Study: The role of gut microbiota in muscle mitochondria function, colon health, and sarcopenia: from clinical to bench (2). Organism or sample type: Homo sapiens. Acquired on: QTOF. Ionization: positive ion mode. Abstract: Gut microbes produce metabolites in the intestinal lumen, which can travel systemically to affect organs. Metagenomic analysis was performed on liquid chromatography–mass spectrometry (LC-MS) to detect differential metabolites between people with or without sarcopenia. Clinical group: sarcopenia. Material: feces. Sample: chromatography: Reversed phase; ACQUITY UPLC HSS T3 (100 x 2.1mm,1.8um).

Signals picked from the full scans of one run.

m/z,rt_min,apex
146.154,1.01,1.3e3
117.055,1.01,1.2e3
114.092,1.01,5.5e2
370.019,1.01,4.6e2
85.029,1.01,4.0e2
78.014,1.01,3.8e2
210.113,1.01,3.1e2
176.129,1.02,5.8e2
339.078,1.02,4.6e2
103.123,1.03,9.1e2
150.091,1.03,8.5e2
72.045,1.03,6.3e2
120.081,1.03,5.5e2
355.055,1.03,5.0e2
197.128,1.03,4.1e2
167.117,1.04,1.6e3
69.070,1.04,1.2e3
292.150,1.04,1.1e3
149.107,1.04,8.9e2
153.107,1.04,5.4e2
213.123,1.04,3.3e2
99.092,1.05,8.0e2
206.118,1.06,1.4e3
211.144,1.06,4.5e2
158.118,1.07,7.9e2
205.118,1.08,1.1e3
204.102,1.08,7.9e2
93.046,1.08,3.8e2
112.087,1.09,1.5e3
185.128,1.09,5.9e2
352.161,1.09,4.7e2
232.129,1.09,8.9e2
171.113,1.09,3.8e2
96.044,1.10,1.5e3
100.076,1.10,9.9e2
200.176,1.10,3.7e2
125.107,1.10,3.4e2
154.087,1.11,1.5e3
246.145,1.11,1.1e3
129.104,1.11,8.2e2
